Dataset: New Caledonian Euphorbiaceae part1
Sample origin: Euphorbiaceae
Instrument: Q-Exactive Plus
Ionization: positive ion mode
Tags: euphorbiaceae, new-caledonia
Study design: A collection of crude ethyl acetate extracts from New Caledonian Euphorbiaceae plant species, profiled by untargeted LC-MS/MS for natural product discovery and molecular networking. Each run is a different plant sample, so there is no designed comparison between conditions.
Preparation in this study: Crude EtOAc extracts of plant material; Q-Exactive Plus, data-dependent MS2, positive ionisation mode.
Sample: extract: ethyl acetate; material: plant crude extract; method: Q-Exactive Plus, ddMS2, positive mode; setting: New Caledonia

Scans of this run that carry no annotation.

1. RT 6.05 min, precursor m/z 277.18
147.1168 / 242
137.0597 / 999
121.1013 / 278
107.0858 / 572
95.0859 / 331
93.0703 / 836
81.0704 / 538
79.0547 / 434
69.0705 / 352
67.0548 / 332

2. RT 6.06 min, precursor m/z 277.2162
277.2165 / 200
137.0597 / 999
121.1013 / 139
107.0858 / 251
95.0859 / 164
93.0703 / 422
81.0704 / 291
79.0547 / 242
69.0705 / 142
67.0549 / 173

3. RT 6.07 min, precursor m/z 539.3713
539.3710 / 999
480.3535 / 31
479.3494 / 150
449.3390 / 23
83.0108 / 51

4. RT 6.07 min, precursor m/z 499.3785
213.1637 / 999
199.1480 / 748
187.1480 / 534
171.1165 / 598
135.1167 / 631
133.1011 / 581
119.0856 / 584
109.1014 / 650
107.0857 / 667
95.0859 / 899

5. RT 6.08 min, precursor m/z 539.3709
539.3707 / 999
481.3564 / 17
480.3523 / 100
479.3496 / 173
450.3425 / 15
449.3381 / 18
95.0857 / 6
83.0108 / 81

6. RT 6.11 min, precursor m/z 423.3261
187.1480 / 999
175.1479 / 465
173.1324 / 650
159.1167 / 793
145.1011 / 493
121.1013 / 488
119.0856 / 657
109.1014 / 612
105.0701 / 829
95.0859 / 810

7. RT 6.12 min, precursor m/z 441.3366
191.1793 / 448
189.1635 / 612
187.1481 / 999
175.1482 / 607
173.1322 / 720
121.1013 / 471
119.0857 / 738
109.1015 / 484
105.0701 / 898
95.0858 / 567

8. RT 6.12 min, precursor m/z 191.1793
191.1795 / 999
149.1326 / 216
135.1169 / 668
121.1014 / 802
109.1015 / 382
107.0859 / 383
95.0860 / 708
93.0703 / 192
83.0860 / 152
69.0705 / 253

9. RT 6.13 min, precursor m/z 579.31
515.2671 / 452
449.2359 / 999
295.1214 / 599
294.0760 / 792
280.0976 / 529
279.1255 / 671
277.1095 / 602
263.0938 / 521
262.0859 / 457
245.0835 / 968

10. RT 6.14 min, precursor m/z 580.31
451.2308 / 474
449.2346 / 865
295.1201 / 642
294.0758 / 989
280.0967 / 478
279.1278 / 590
277.1098 / 564
263.0934 / 540
262.0855 / 619
245.0831 / 999

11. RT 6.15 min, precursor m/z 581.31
517.2640 / 429
451.2320 / 999
450.2378 / 399
297.1153 / 499
296.0717 / 634
281.1211 / 582
279.1011 / 393
265.0884 / 426
264.0779 / 369
247.0788 / 791

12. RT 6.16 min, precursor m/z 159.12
159.1168 / 760
144.0934 / 60
135.9701 / 229
135.9456 / 48
131.0856 / 69
128.9509 / 100
117.9597 / 999
94.9439 / 108
76.9335 / 303
55.9351 / 92

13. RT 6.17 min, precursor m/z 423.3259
187.1480 / 999
175.1481 / 417
173.1324 / 555
159.1168 / 743
145.1011 / 428
121.1014 / 435
119.0856 / 524
109.1015 / 419
105.0702 / 756
95.0859 / 542

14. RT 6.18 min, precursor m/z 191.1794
191.1793 / 999
149.1325 / 214
135.1168 / 704
121.1013 / 819
109.1014 / 410
107.0858 / 351
95.0859 / 731
93.0702 / 205
83.0859 / 147
69.0704 / 262

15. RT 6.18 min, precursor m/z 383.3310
191.1792 / 659
161.1323 / 668
149.1323 / 612
135.1167 / 639
121.1012 / 693
119.0856 / 737
109.1013 / 690
107.0857 / 649
95.0859 / 999
81.0703 / 652

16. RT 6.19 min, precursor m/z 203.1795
203.1794 / 999
161.1324 / 203
147.1167 / 501
133.1011 / 249
119.0856 / 228
109.1014 / 443
107.0858 / 341
105.0701 / 222
95.0859 / 551
81.0703 / 198

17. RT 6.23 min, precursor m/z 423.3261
187.1479 / 999
175.1480 / 437
173.1323 / 582
159.1166 / 823
145.1010 / 465
121.1013 / 458
119.0856 / 691
109.1013 / 674
105.0701 / 805
95.0858 / 743

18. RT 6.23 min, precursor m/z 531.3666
531.3670 / 152
499.3380 / 89
400.2906 / 208
399.2871 / 999
333.1179 / 87
332.2271 / 155
331.2238 / 906
264.1657 / 113
263.1614 / 828
194.1275 / 105

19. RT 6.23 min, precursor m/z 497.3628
497.3647 / 734
419.3305 / 999
213.1639 / 722
201.1633 / 746
199.1479 / 991
171.1165 / 504
119.0856 / 519
109.1013 / 497
107.0858 / 499
95.0858 / 623

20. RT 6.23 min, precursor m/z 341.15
283.2633 / 560
191.0008 / 773
179.0007 / 636
176.9851 / 877
175.0061 / 639
160.9903 / 336
147.0111 / 339
141.9958 / 248
118.9800 / 255
118.9675 / 999

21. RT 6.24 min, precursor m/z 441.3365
187.1478 / 649
175.1479 / 593
135.1167 / 599
121.1013 / 785
119.0856 / 629
109.1012 / 837
107.0857 / 619
105.0702 / 652
95.0859 / 999
81.0703 / 671

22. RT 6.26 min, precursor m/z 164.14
164.1431 / 999
147.0435 / 17
131.9742 / 135
119.0855 / 13
113.9638 / 461
107.0856 / 25
100.0245 / 18
90.9480 / 42
81.0703 / 18
72.9376 / 114

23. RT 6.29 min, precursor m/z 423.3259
187.1479 / 999
175.1480 / 467
173.1324 / 639
159.1167 / 984
145.1011 / 524
121.1012 / 428
119.0856 / 640
109.1013 / 661
105.0701 / 651
95.0858 / 952

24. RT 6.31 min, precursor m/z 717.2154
717.2146 / 999
658.1885 / 62
657.1967 / 65
644.7051 / 51
570.5344 / 50
520.1326 / 89
519.1277 / 525
329.9875 / 49
166.1016 / 61
159.0451 / 51

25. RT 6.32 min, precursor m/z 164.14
164.1431 / 999
131.9741 / 153
121.1011 / 13
114.9650 / 12
113.9637 / 498
107.0859 / 25
100.0245 / 14
95.0493 / 19
90.9480 / 54
72.9376 / 143

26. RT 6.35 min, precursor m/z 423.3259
187.1480 / 918
173.1319 / 673
159.1166 / 782
133.1010 / 597
121.1012 / 652
119.0855 / 633
109.1013 / 907
105.0701 / 807
95.0857 / 999
81.0702 / 721

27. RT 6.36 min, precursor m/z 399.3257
191.1790 / 558
149.1322 / 396
147.1166 / 384
135.1167 / 667
121.1012 / 551
119.0857 / 263
109.1013 / 491
107.0857 / 370
95.0858 / 999
81.0703 / 450

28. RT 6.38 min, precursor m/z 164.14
164.1432 / 999
147.0443 / 14
131.9741 / 159
113.9638 / 502
107.0859 / 30
100.0246 / 17
95.0860 / 14
95.0493 / 14
90.9480 / 59
72.9376 / 144

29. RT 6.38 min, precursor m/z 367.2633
157.1010 / 648
145.1012 / 853
133.1012 / 753
121.1015 / 629
119.0856 / 999
109.1013 / 620
107.0858 / 855
105.0702 / 744
95.0859 / 570
93.0702 / 778

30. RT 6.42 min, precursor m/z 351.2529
259.2052 / 999
161.1323 / 616
147.1166 / 826
135.1168 / 797
133.1009 / 905
119.0855 / 773
107.0857 / 663
105.0700 / 545
95.0859 / 546
93.0703 / 651

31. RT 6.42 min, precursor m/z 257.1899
257.1898 / 446
239.1793 / 149
199.1479 / 392
173.1325 / 192
157.1009 / 161
143.0853 / 129
135.0804 / 197
121.1012 / 999
119.0856 / 138
107.0857 / 138

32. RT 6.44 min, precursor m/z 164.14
164.1432 / 999
147.0438 / 26
133.9532 / 14
131.9742 / 156
113.9638 / 558
107.0858 / 22
90.9480 / 70
81.0703 / 13
72.9376 / 141
63.9851 / 24

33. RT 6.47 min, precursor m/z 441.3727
149.1323 / 337
135.1168 / 417
133.1011 / 353
125.0959 / 368
123.1168 / 369
121.1012 / 578
109.1013 / 999
107.0858 / 603
95.0858 / 829
81.0703 / 439

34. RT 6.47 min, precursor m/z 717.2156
717.2148 / 999
697.0979 / 25
657.1911 / 154
639.1978 / 29
620.8983 / 31
543.6710 / 27
520.1292 / 37
519.1262 / 382
505.1104 / 45
184.0727 / 41

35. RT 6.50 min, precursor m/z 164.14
164.1432 / 999
147.0438 / 13
131.9741 / 173
115.9430 / 13
113.9638 / 568
107.0857 / 30
99.9482 / 13
93.0704 / 15
90.9480 / 65
72.9376 / 160

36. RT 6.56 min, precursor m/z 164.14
164.1433 / 999
147.0439 / 15
140.9844 / 21
135.1042 / 15
131.9742 / 149
113.9639 / 461
107.0858 / 26
90.9482 / 53
72.9377 / 117
64.0244 / 24

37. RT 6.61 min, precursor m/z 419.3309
419.3304 / 791
213.1637 / 744
201.1637 / 523
199.1481 / 999
171.1168 / 502
157.1011 / 597
121.1013 / 425
119.0856 / 454
107.0858 / 516
95.0859 / 520

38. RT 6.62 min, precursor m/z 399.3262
311.2944 / 999
191.1794 / 493
149.1325 / 441
147.1167 / 364
135.1169 / 578
121.1013 / 567
109.1014 / 583
107.0858 / 453
95.0859 / 997
81.0703 / 491

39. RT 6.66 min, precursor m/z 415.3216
191.1429 / 916
177.1273 / 576
173.1323 / 581
159.1168 / 573
149.1324 / 533
147.1167 / 458
135.1168 / 676
121.1013 / 650
109.1015 / 644
95.0859 / 999

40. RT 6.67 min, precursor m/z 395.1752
312.1189 / 63
311.1169 / 542
182.1538 / 164
99.1001 / 36
98.0967 / 999
96.0811 / 28
95.0860 / 35
81.0704 / 36
64.0400 / 58
57.0705 / 35

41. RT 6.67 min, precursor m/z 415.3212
191.1428 / 889
177.1273 / 561
173.1324 / 629
159.1165 / 519
149.1323 / 522
147.1167 / 560
135.1167 / 790
121.1013 / 687
109.1013 / 680
95.0859 / 999

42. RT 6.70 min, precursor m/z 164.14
164.1433 / 999
147.0439 / 25
133.9534 / 14
131.9742 / 190
115.9431 / 14
113.9638 / 605
107.0857 / 20
90.9481 / 61
81.0702 / 15
72.9377 / 160

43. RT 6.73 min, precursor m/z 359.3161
109.1014 / 324
97.1016 / 206
95.0860 / 639
85.1017 / 599
83.0861 / 253
81.0704 / 436
71.0862 / 853
69.0705 / 203
67.0549 / 243
57.0706 / 999

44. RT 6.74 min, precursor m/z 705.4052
705.4042 / 999
544.3547 / 185
543.3514 / 920
347.0952 / 55
184.0732 / 10
147.0437 / 29
135.1164 / 10
109.1010 / 18
95.0857 / 10

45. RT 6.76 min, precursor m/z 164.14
164.1439 / 999
147.0444 / 17
133.9539 / 15
131.9747 / 187
113.9643 / 623
107.0862 / 25
95.0861 / 16
90.9484 / 68
81.0707 / 21
72.9379 / 167

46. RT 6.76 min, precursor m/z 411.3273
411.3268 / 999
189.1279 / 180
185.1328 / 290
171.1169 / 236
169.1015 / 160
161.1325 / 167
135.1171 / 261
121.1016 / 187
109.1017 / 230
95.0861 / 250

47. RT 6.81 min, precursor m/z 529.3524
465.2968 / 258
447.2853 / 95
395.2537 / 93
329.2075 / 226
327.1931 / 82
311.1977 / 109
261.1466 / 151
230.1234 / 83
229.1199 / 999
80.0237 / 80

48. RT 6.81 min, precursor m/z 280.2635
123.1169 / 286
121.1013 / 238
109.1014 / 559
97.1016 / 367
95.0859 / 997
83.0860 / 406
81.0704 / 999
69.0705 / 516
67.0548 / 606
63.9481 / 260

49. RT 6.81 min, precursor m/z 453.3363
233.1534 / 999
205.1587 / 721
187.1479 / 154
163.1481 / 176
163.1116 / 367
121.1011 / 207
109.1015 / 197
107.0859 / 212
95.0858 / 251
81.0704 / 150

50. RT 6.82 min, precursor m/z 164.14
164.1434 / 999
147.0441 / 17
131.9743 / 211
115.9433 / 17
113.9640 / 713
107.0859 / 32
99.9485 / 17
90.9482 / 75
81.0702 / 14
72.9377 / 186

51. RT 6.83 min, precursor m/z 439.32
213.1636 / 208
173.1325 / 197
137.1325 / 882
123.1170 / 465
121.1013 / 224
109.1014 / 521
107.0858 / 208
95.0859 / 999
81.0704 / 711
69.0705 / 194

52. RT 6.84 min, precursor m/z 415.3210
159.1167 / 550
147.1166 / 557
135.1168 / 966
133.1011 / 624
121.1011 / 536
119.0857 / 577
109.1013 / 634
107.0858 / 729
95.0859 / 999
81.0704 / 654

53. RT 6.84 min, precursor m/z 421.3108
201.1635 / 670
173.1326 / 706
159.1166 / 724
133.1013 / 613
121.1012 / 754
119.0856 / 576
109.1014 / 999
107.0858 / 685
105.0701 / 587
95.0859 / 834

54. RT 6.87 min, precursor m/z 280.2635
123.1170 / 309
109.1014 / 566
97.1015 / 306
95.0859 / 999
83.0860 / 479
81.0704 / 959
69.0704 / 449
67.0548 / 593
64.0392 / 273
57.0705 / 242

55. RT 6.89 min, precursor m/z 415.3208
177.1269 / 546
177.0909 / 522
173.1324 / 524
161.1320 / 519
159.1165 / 554
149.1323 / 517
135.1167 / 634
121.1015 / 536
95.0859 / 999
81.0704 / 658

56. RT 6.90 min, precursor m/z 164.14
164.1433 / 999
140.9843 / 21
135.1042 / 17
133.9537 / 19
131.9742 / 207
113.9639 / 742
107.0858 / 27
90.9481 / 76
81.0704 / 17
72.9377 / 184

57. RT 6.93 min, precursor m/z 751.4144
718.4171 / 190
703.3928 / 416
676.3690 / 284
675.3608 / 361
500.2491 / 259
457.2333 / 999
441.2360 / 292
399.1892 / 186
239.0632 / 201
167.0553 / 168

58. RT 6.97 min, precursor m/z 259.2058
259.2057 / 471
201.1640 / 325
175.1481 / 999
159.1169 / 323
145.1013 / 292
133.1013 / 306
123.1170 / 285
119.0857 / 356
85.0653 / 224
69.0705 / 290

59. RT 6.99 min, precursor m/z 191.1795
191.1795 / 999
149.1324 / 167
135.1169 / 620
121.1014 / 690
109.1014 / 319
107.0858 / 396
95.0859 / 644
93.0703 / 187
83.0861 / 128
69.0705 / 245

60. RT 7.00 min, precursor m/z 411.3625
203.1792 / 304
189.1635 / 407
163.1479 / 900
149.1324 / 487
135.1168 / 410
121.1012 / 600
109.1013 / 508
107.0857 / 601
95.0858 / 999
81.0703 / 400

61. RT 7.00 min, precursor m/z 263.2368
133.1012 / 212
123.1169 / 261
121.1013 / 227
109.1014 / 523
95.0859 / 862
93.0702 / 276
83.0859 / 217
81.0703 / 999
69.0704 / 233
67.0548 / 721

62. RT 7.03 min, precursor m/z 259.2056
259.2056 / 475
201.1636 / 385
175.1479 / 999
161.1322 / 281
159.1169 / 368
145.1011 / 336
133.1013 / 268
123.1169 / 238
119.0857 / 399
69.0705 / 282

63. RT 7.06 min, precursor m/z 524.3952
109.1015 / 407
107.0858 / 477
105.0702 / 518
95.0860 / 570
93.0703 / 679
81.0703 / 999
79.0547 / 480
69.0705 / 658
67.0548 / 509
63.8944 / 478

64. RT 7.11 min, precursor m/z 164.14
164.1434 / 999
147.0441 / 26
135.0441 / 42
133.9537 / 20
131.9743 / 270
114.9663 / 20
113.9639 / 915
99.9485 / 21
90.9481 / 94
72.9377 / 237

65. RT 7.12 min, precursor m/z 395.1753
312.1206 / 61
311.1170 / 515
182.1539 / 142
99.1000 / 46
98.0968 / 999
95.0858 / 48
89.0602 / 45
81.0704 / 38
69.0706 / 32
57.0706 / 54

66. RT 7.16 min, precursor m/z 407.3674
161.1323 / 444
159.1167 / 399
133.1011 / 424
123.1168 / 395
121.1012 / 508
119.0856 / 413
109.1014 / 898
107.0858 / 536
95.0859 / 999
81.0703 / 545

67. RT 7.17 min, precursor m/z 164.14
164.1432 / 999
154.9899 / 21
147.0439 / 79
131.9742 / 241
114.9659 / 21
113.9638 / 836
107.0857 / 24
95.0495 / 25
90.9481 / 92
72.9376 / 219

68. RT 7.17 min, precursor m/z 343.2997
161.1322 / 252
149.1320 / 266
135.1167 / 324
123.1169 / 412
121.1013 / 480
113.0960 / 301
109.1013 / 724
107.0858 / 351
95.0859 / 999
81.0703 / 428

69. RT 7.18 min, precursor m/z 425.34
425.3408 / 804
149.1324 / 465
147.1166 / 385
135.1166 / 556
133.1012 / 387
121.1013 / 666
109.1014 / 999
107.0857 / 539
95.0859 / 997
81.0703 / 491

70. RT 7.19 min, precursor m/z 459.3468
205.1221 / 122
165.0909 / 999
121.1011 / 153
109.1014 / 223
107.0856 / 147
95.0859 / 233
81.0703 / 181
71.0861 / 235
69.0704 / 158
57.0706 / 161

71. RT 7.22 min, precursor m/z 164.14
164.1432 / 999
147.0439 / 104
131.9742 / 266
119.0493 / 22
114.9654 / 18
113.9638 / 863
107.0856 / 25
99.9483 / 18
90.9480 / 86
72.9376 / 235

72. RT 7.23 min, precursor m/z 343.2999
240.2316 / 398
147.1165 / 312
135.1168 / 346
123.1175 / 374
121.1013 / 629
113.0963 / 370
109.1014 / 912
107.0858 / 557
95.0859 / 999
81.0704 / 560

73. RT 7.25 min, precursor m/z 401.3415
163.1479 / 722
161.1321 / 404
149.1323 / 403
135.1166 / 325
121.1012 / 635
109.1013 / 692
107.0857 / 711
95.0858 / 973
85.0652 / 999
81.0703 / 589

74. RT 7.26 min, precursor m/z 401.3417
163.1481 / 693
161.1324 / 381
149.1325 / 397
135.1169 / 362
121.1013 / 553
109.1014 / 635
107.0858 / 692
95.0859 / 999
85.0652 / 887
81.0704 / 524

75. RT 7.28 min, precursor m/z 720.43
720.4274 / 999
443.2423 / 13
442.2394 / 111
441.2359 / 286
371.2025 / 32
370.1989 / 118
344.2197 / 11
301.1782 / 16
163.0475 / 25
94.0268 / 30

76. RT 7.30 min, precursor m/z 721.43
721.4283 / 999
443.2406 / 72
442.2393 / 319
441.2363 / 209
371.2015 / 102
370.1985 / 99
345.2254 / 18
301.1790 / 24
163.0478 / 36
94.0268 / 44

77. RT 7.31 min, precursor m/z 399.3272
191.1794 / 343
161.1327 / 262
149.1325 / 360
147.1169 / 316
135.1169 / 571
121.1013 / 479
109.1015 / 557
107.0858 / 402
95.0859 / 999
81.0704 / 490

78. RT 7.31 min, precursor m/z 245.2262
245.2261 / 999
189.1636 / 539
175.1480 / 489
163.1480 / 441
161.1323 / 313
149.1324 / 377
135.1168 / 340
121.1013 / 305
109.1014 / 385
95.0858 / 370

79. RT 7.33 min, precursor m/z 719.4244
719.4235 / 999
442.2396 / 23
441.2913 / 9
441.2355 / 183
370.1985 / 73
184.0731 / 124
163.0483 / 10
125.0000 / 9
86.0968 / 10
65.9022 / 20

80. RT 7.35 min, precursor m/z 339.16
227.0371 / 217
205.0162 / 255
191.0009 / 999
189.0054 / 203
187.0060 / 347
176.9854 / 536
172.9904 / 200
171.0111 / 214
169.0317 / 173
159.0111 / 213

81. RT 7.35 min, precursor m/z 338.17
203.0212 / 260
199.0263 / 199
191.0009 / 530
189.0056 / 999
185.0107 / 339
176.9853 / 239
174.9901 / 551
170.9949 / 246
169.0158 / 227
157.0159 / 222

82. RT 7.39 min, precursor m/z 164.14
164.1435 / 999
154.9904 / 17
147.0443 / 23
133.9538 / 19
131.9744 / 232
113.9640 / 776
107.0859 / 21
99.9485 / 19
90.9482 / 86
72.9378 / 209

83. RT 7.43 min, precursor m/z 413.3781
173.1326 / 442
159.1167 / 999
147.1168 / 451
133.1011 / 511
109.1014 / 572
105.0701 / 445
95.0858 / 952
81.0704 / 808
71.0861 / 457
69.0704 / 580

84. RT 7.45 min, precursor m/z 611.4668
145.1010 / 480
133.1011 / 574
121.1012 / 550
119.0855 / 528
109.1012 / 493
107.0857 / 528
95.0858 / 981
93.0702 / 722
81.0703 / 999
67.0548 / 762

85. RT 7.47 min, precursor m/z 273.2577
273.2575 / 496
163.1480 / 489
149.1324 / 889
135.1168 / 546
123.1169 / 713
121.1013 / 664
109.1014 / 958
107.0858 / 637
95.0859 / 999
81.0704 / 786

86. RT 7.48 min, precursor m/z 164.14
164.1434 / 999
147.0441 / 747
133.9537 / 19
131.9743 / 254
119.0494 / 147
115.9432 / 22
113.9640 / 938
107.0860 / 24
90.9481 / 91
72.9377 / 263

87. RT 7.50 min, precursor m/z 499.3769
499.3777 / 385
467.3496 / 233
413.3035 / 84
399.2870 / 164
332.2268 / 168
331.2243 / 999
194.1277 / 77
193.1203 / 68
125.0576 / 62
64.9883 / 74

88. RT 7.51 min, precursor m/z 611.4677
147.1169 / 563
135.1170 / 551
133.1013 / 544
119.0857 / 640
109.1014 / 615
107.0859 / 573
95.0859 / 999
93.0704 / 792
81.0704 / 979
67.0549 / 727

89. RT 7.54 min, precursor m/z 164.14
164.1434 / 999
147.0441 / 75
133.9536 / 19
131.9743 / 242
114.9656 / 17
113.9639 / 827
107.0858 / 19
99.9483 / 17
90.9481 / 92
72.9377 / 217

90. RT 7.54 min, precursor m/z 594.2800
594.2795 / 574
564.2352 / 46
535.2622 / 77
534.2584 / 648
533.2552 / 999
505.2204 / 83
462.2368 / 58
461.2322 / 162
460.2245 / 155
447.2172 / 48

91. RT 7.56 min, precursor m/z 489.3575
149.1324 / 548
137.1323 / 644
135.1167 / 524
123.1169 / 600
121.1012 / 531
109.1014 / 669
107.0857 / 378
95.0858 / 999
81.0703 / 516
69.0705 / 316

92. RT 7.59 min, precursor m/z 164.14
164.1433 / 999
147.0439 / 30
133.9536 / 20
131.9742 / 252
114.9663 / 19
113.9639 / 819
107.0857 / 34
95.0495 / 38
90.9481 / 92
72.9377 / 215

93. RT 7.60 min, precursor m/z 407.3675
407.3677 / 388
187.1480 / 418
135.1167 / 441
123.1169 / 420
121.1013 / 487
109.1014 / 762
107.0858 / 459
95.0859 / 999
81.0704 / 537
69.0705 / 449

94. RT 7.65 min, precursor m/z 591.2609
591.2602 / 999
563.2730 / 40
532.2431 / 266
531.2394 / 866
490.2363 / 31
487.2518 / 55
473.2336 / 32
410.3496 / 86
83.0861 / 33
63.9426 / 32

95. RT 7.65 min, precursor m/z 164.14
164.1433 / 999
154.9899 / 19
133.9533 / 20
131.9742 / 260
114.9660 / 17
113.9638 / 836
107.0858 / 22
99.9483 / 17
90.9480 / 88
72.9377 / 227

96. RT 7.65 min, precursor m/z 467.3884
203.1794 / 999
161.1323 / 388
135.1168 / 556
123.1171 / 382
121.1013 / 560
119.0856 / 374
109.1014 / 674
107.0858 / 498
95.0859 / 842
81.0704 / 496

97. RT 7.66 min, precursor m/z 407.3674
161.1324 / 451
147.1166 / 437
135.1168 / 505
123.1168 / 598
121.1014 / 514
109.1014 / 863
107.0858 / 511
95.0859 / 999
81.0704 / 612
69.0704 / 453

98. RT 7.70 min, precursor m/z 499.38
293.1745 / 586
255.1740 / 771
189.1639 / 587
187.1477 / 642
145.1012 / 659
135.1170 / 526
121.1014 / 844
109.1014 / 789
95.0859 / 999
81.0704 / 574

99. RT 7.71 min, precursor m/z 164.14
164.1433 / 999
147.0440 / 101
131.9743 / 227
119.0493 / 20
115.9431 / 19
113.9639 / 822
107.0857 / 32
99.9483 / 18
90.9481 / 84
72.9377 / 225

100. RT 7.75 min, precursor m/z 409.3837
191.1797 / 392
149.1327 / 544
135.1170 / 493
123.1171 / 481
121.1015 / 504
109.1016 / 929
107.0860 / 420
95.0861 / 999
81.0705 / 596
69.0706 / 356

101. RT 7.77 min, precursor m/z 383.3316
161.1323 / 675
149.1324 / 473
147.1165 / 476
135.1168 / 504
121.1013 / 565
119.0856 / 612
109.1014 / 669
107.0858 / 538
95.0859 / 999
81.0703 / 645

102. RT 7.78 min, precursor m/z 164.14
164.1434 / 999
133.9535 / 17
131.9744 / 241
115.9431 / 17
114.9657 / 22
113.9640 / 927
107.0860 / 30
99.9485 / 18
90.9482 / 88
72.9377 / 250

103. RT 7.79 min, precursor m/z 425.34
161.1324 / 431
147.1168 / 508
135.1168 / 536
133.1012 / 473
123.1169 / 427
121.1013 / 659
109.1014 / 903
107.0858 / 572
95.0859 / 999
81.0704 / 595

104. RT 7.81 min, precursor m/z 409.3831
149.1325 / 568
135.1168 / 425
123.1170 / 468
121.1014 / 503
109.1014 / 866
107.0859 / 400
95.0859 / 999
83.0861 / 582
81.0704 / 707
69.0705 / 568

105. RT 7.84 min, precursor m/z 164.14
164.1433 / 886
133.9535 / 18
131.9743 / 242
115.9431 / 22
114.9649 / 24
113.9639 / 999
99.9484 / 24
90.9481 / 89
89.9402 / 16
72.9377 / 292

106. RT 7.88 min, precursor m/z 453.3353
453.3369 / 328
191.1793 / 624
135.1169 / 598
121.1012 / 583
109.1013 / 529
107.0857 / 641
95.0858 / 999
89.0601 / 360
81.0703 / 563
63.8928 / 533

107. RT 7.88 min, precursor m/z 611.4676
284.2664 / 225
283.2630 / 999
121.1012 / 293
119.0856 / 232
109.1014 / 234
107.0857 / 245
95.0859 / 432
93.0702 / 321
81.0703 / 468
67.0548 / 350

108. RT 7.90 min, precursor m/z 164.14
164.1432 / 851
154.9897 / 16
133.9535 / 19
131.9741 / 245
115.9430 / 22
114.9651 / 23
113.9638 / 999
99.9483 / 21
90.9480 / 86
72.9376 / 265

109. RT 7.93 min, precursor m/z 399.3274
149.1324 / 473
147.1168 / 611
135.1168 / 613
123.1169 / 469
121.1013 / 516
109.1014 / 903
107.0858 / 511
95.0859 / 999
93.0702 / 467
81.0704 / 766

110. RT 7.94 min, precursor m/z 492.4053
133.1011 / 360
121.1011 / 453
119.0858 / 376
109.1015 / 999
107.0858 / 606
95.0860 / 897
93.0702 / 673
81.0704 / 834
69.0704 / 491
67.0550 / 532

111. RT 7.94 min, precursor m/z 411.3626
159.1167 / 406
157.1012 / 452
121.1012 / 414
109.1014 / 623
107.0858 / 472
105.0702 / 424
95.0859 / 987
93.0703 / 441
81.0704 / 999
69.0705 / 611

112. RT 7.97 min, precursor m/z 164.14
164.1434 / 999
131.9744 / 198
121.1014 / 20
115.9432 / 19
113.9640 / 823
107.0859 / 51
99.9486 / 20
93.0704 / 18
90.9482 / 68
72.9378 / 221

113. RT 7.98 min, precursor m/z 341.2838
341.2860 / 383
135.1167 / 502
133.1011 / 364
123.1168 / 406
121.1013 / 700
119.0855 / 365
109.1013 / 712
107.0858 / 438
95.0858 / 999
81.0703 / 577

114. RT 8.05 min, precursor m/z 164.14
164.1436 / 999
135.1044 / 11
131.9744 / 143
122.0716 / 15
115.9433 / 12
113.9641 / 527
107.0859 / 16
99.9485 / 13
90.9482 / 49
72.9378 / 145

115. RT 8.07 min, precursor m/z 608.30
608.2947 / 471
575.2652 / 40
549.2767 / 120
548.2737 / 857
547.2705 / 999
474.2379 / 41
473.2337 / 46
462.2365 / 109
461.2317 / 233
460.2240 / 146

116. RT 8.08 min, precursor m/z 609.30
609.2961 / 223
550.2786 / 36
549.2757 / 401
548.2728 / 999
547.2706 / 77
474.2366 / 38
463.2383 / 42
462.2353 / 155
461.2277 / 136
460.2210 / 64

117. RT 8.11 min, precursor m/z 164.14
164.1434 / 999
135.1044 / 11
131.9743 / 107
122.0715 / 19
114.9656 / 9
113.9639 / 416
107.0858 / 11
90.9481 / 37
81.0453 / 9
72.9377 / 118

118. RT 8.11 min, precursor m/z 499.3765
499.3767 / 796
300.2008 / 143
299.1982 / 999
165.0914 / 40
121.1016 / 37
109.1018 / 45
107.0860 / 37
95.0861 / 43
81.0705 / 52
70.0657 / 38
